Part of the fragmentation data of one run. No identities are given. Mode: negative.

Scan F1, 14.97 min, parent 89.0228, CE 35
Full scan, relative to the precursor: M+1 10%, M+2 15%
m/z	intensity
71.0122	38
87.0070	27
89.0228	999

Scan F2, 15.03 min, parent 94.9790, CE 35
m/z	intensity
76.9684	999
94.9789	673

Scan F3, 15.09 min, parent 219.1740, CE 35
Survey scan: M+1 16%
m/z	intensity
219.0750	6
219.0963	7
219.1740	999
219.2628	12

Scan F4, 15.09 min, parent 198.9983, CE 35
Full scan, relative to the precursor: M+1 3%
m/z	intensity
58.9923	227
68.9941	259
78.9574	36
128.9951	999
130.9908	23
132.9821	31
146.9856	121
154.9582	100
176.9405	30
180.9549	21

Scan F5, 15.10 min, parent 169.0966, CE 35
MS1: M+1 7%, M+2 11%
m/z	intensity
71.0121	85
118.0204	59
125.0958	138
169.0963	999

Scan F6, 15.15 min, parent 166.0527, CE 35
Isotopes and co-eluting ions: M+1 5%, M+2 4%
m/z	intensity
60.9916	19
68.9941	128
79.9557	346
80.9636	27
122.9659	53
140.9765	29
166.0526	999

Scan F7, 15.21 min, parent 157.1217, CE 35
m/z	intensity
74.9921	85
78.9575	35
90.9479	28
90.9697	999
113.0591	37
157.1217	432

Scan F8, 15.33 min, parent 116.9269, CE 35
m/z	intensity
59.0122	18
60.9915	132
72.9681	55
73.0279	80
74.9922	24
90.9696	14
99.0071	9
99.9241	186
116.9268	999

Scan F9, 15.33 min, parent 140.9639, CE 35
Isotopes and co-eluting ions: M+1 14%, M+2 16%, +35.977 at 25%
m/z	intensity
56.9942	41
74.9922	999
75.9930	70
140.9636	50

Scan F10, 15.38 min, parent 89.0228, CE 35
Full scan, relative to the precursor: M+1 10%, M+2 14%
m/z	intensity
59.0124	37
73.0099	46
86.9534	23
89.0228	999

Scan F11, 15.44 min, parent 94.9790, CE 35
m/z	intensity
76.9684	999
94.9789	723

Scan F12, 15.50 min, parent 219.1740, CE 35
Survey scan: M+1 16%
m/z	intensity
219.0809	8
219.1316	9
219.1350	7
219.1740	999
219.2197	5
219.2557	12

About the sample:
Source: Mus musculus
Mass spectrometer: Thermo Q Exactive Orbitrap
Preparation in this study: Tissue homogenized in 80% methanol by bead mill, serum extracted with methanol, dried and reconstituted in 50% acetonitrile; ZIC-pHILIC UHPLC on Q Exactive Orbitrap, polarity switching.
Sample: treatment: 13C-glucose infusion of dam for 3 hours; material: fetal brain; time: embryonic day 15; genotype: wild type dam; health: normal pregnancy (euglycemic)
Study: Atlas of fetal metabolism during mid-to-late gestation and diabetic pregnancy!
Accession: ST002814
